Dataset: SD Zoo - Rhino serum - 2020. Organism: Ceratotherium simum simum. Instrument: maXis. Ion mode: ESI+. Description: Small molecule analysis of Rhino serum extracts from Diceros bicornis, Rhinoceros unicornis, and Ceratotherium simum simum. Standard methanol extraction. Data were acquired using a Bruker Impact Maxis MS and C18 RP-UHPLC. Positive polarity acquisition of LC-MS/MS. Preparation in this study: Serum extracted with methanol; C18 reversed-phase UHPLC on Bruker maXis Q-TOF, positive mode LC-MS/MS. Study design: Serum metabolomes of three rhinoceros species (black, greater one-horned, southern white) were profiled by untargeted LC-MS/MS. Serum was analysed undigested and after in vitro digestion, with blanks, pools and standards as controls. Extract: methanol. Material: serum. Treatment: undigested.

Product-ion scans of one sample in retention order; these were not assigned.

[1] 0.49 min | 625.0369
477.9902, 5
540.0062, 13
558.0168, 4
622.0291, 100
623.0317, 18

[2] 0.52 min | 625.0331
477.9899, 4
540.0064, 12
622.0288, 100
623.0317, 19

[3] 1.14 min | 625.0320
477.9894, 5
540.0068, 12
558.0167, 4
622.0286, 100
623.0311, 19

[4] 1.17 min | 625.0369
477.9892, 4
540.0062, 12
622.0285, 100
623.0319, 19

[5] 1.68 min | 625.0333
477.9899, 5
540.0068, 12
558.0159, 4
622.0291, 100
623.0320, 19

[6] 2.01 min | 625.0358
477.9896, 5
540.0057, 12
558.0173, 4
622.0286, 100
623.0314, 19

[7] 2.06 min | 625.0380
477.9903, 4
540.0062, 12
622.0289, 100
623.0316, 19

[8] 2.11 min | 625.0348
477.9897, 5
540.0063, 13
622.0289, 100
623.0315, 18

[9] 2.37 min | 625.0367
477.9893, 5
540.0072, 13
558.0181, 4
622.0286, 100
623.0309, 19

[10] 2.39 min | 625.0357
477.9894, 5
540.0075, 12
558.0174, 4
622.0287, 100
623.0317, 17

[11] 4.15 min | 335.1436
123.0425, 6
163.0339, 7
164.0397, 97
165.0473, 100
166.0518, 17
167.0434, 12
187.0232, 5
317.1310, 22
335.1422, 49

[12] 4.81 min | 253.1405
121.0287, 74
122.0324, 15
149.0598, 100
150.0639, 12
151.0653, 7
193.0814, 6
205.1214, 32
206.1248, 6

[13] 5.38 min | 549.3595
549.0472, 5
549.3572, 100

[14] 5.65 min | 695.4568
309.1304, 4
398.2360, 6
693.3432, 4
695.4562, 100

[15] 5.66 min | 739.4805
398.2400, 6
437.1889, 6
739.4815, 100

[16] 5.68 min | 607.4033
137.0535, 3
607.4041, 100

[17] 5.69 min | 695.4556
493.0592, 3
498.2860, 4
695.4550, 100

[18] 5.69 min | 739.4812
291.1240, 5
398.2333, 7
437.1955, 15
739.4830, 100

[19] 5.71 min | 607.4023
123.0799, 3
137.0555, 4
437.1893, 2
607.4027, 100

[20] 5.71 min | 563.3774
304.1229, 3
561.3169, 3
563.3769, 100

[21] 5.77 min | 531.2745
119.0855, 100
120.0889, 10
133.0648, 16
135.0802, 6
263.1275, 8

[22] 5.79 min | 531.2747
119.0857, 100
120.0894, 10
133.0645, 13
135.0807, 5
263.1279, 7

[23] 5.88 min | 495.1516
119.0847, 6
123.0421, 6
123.0799, 5
143.0014, 6
177.0889, 6
437.1942, 100
438.1953, 37
439.2060, 6
453.1566, 4

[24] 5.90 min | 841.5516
237.1100, 7
427.1903, 5
437.1924, 44
438.1971, 20
838.4421, 4
841.5522, 100

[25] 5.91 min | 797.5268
383.1797, 4
383.2086, 4
385.1785, 6
437.1923, 88
438.1982, 22
797.5237, 100

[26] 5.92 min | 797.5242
123.0433, 4
255.1175, 4
383.1711, 6
437.1938, 77
438.2007, 23
797.5211, 100

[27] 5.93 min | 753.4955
337.1642, 3
337.2362, 2
341.1608, 2
437.1934, 33
438.1982, 13
753.4970, 100

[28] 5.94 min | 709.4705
295.1507, 2
437.1899, 20
438.2008, 5
439.2007, 2
709.4714, 100

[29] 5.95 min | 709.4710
295.1502, 2
297.1068, 2
437.1958, 17
438.1894, 3
709.4728, 100

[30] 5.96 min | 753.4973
341.1918, 2
437.1967, 21
438.1964, 11
439.1977, 2
753.4986, 100

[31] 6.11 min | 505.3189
133.0875, 6
223.0935, 5
502.3063, 6
503.2609, 5
505.3142, 100

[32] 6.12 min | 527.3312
89.0609, 7
123.0425, 9
525.2692, 5
527.3303, 100

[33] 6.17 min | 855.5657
482.8973, 2
855.5645, 100

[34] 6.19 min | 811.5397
265.1068, 2
811.5408, 100

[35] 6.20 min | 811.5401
811.5402, 100

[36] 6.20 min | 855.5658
235.1263, 2
855.5651, 100

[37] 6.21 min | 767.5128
766.4127, 2
767.5132, 100

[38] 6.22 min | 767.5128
311.1491, 1
767.5132, 100

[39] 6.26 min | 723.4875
123.0420, 1
179.0697, 1
723.4856, 100

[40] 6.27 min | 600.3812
89.0594, 8
109.0631, 3
133.0937, 3
181.0833, 4
600.3770, 100

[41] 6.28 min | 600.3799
123.0428, 3
133.0882, 4
137.0569, 3
177.1091, 3
237.1030, 3
371.1541, 3
597.3594, 3
600.3757, 100

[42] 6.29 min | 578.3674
87.0616, 2
101.0968, 3
103.0779, 3
133.0861, 5
189.1498, 2
237.1118, 2
319.1418, 2
575.3519, 3
578.3650, 100

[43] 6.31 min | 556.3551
89.0619, 4
133.0855, 2
553.2576, 2
553.3345, 4
553.8492, 2
556.3503, 100

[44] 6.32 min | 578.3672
89.0611, 2
133.0841, 4
164.9258, 2
197.0806, 3
575.3594, 3
578.3643, 100

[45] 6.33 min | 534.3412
89.0601, 8
133.0880, 5
177.1126, 4
211.0934, 3
265.0992, 3
531.2843, 4
534.3381, 100

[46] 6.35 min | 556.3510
101.0930, 2
111.0809, 3
123.0423, 5
133.0862, 2
159.1345, 2
164.0848, 2
193.0831, 3
237.1098, 5
309.1694, 2
553.8447, 3
556.3489, 100

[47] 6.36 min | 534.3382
89.0599, 3
133.0848, 7
195.0964, 3
323.1481, 3
531.3269, 2
531.8288, 4
532.3278, 4
534.3394, 100

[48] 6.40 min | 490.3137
80.9472, 3
89.0599, 6
133.0872, 4
135.1180, 3
193.0807, 4
247.1290, 3
279.0826, 3
437.1789, 3
487.3071, 3
490.3095, 100

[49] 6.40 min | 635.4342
123.0415, 4
133.0877, 4
357.1495, 3
635.4348, 100

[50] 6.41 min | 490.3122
123.0770, 4
133.0849, 5
239.1214, 4
334.2064, 4
487.3070, 4
490.3102, 100

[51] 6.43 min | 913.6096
913.4849, 3
913.6061, 100

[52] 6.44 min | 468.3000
89.0606, 8
193.0843, 5
237.1087, 10
253.1034, 5
319.1468, 6
465.7932, 7
468.2974, 100

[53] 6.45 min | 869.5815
187.0371, 2
867.3683, 2
869.5810, 100

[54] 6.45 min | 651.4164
89.0595, 3
129.0925, 2
133.0853, 8
237.1040, 2
648.4053, 2
649.4251, 2
651.4116, 100

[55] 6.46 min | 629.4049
89.0609, 4
131.1085, 2
133.0865, 3
145.1203, 2
161.1183, 2
197.0760, 2
205.1448, 2
211.0924, 3
253.1040, 2
283.1103, 2
629.3959, 100

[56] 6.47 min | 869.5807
181.0794, 2
869.5815, 100

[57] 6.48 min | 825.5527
825.5536, 100

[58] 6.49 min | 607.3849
89.0595, 3
131.0705, 1
177.1094, 2
193.0835, 2
604.3791, 3
605.3387, 2
605.3774, 2
607.3842, 100

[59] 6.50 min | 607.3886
89.0613, 9
123.0406, 1
133.0838, 3
177.1130, 2
315.1890, 1
318.2347, 1
357.1587, 1
607.3853, 100

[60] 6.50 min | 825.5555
197.0786, 2
825.5555, 100

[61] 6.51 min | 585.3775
89.0615, 5
101.0968, 2
133.0870, 4
145.1223, 2
179.0686, 2
181.0851, 2
191.1267, 2
207.1033, 2
295.1553, 2
582.3629, 3
582.8657, 2
583.2913, 2
585.3708, 100

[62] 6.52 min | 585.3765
89.0587, 5
101.0607, 2
131.0726, 1
133.0857, 4
159.1392, 2
179.0660, 1
191.1295, 1
197.0746, 3
207.1007, 1
212.1042, 1
357.1507, 2
357.2063, 1
582.3638, 2
583.3705, 2
585.3716, 100

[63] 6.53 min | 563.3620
89.0603, 8
101.0979, 3
125.0598, 2
133.0859, 4
137.0598, 2
145.1237, 3
159.1355, 2
319.1929, 2
392.1813, 2
563.3588, 100
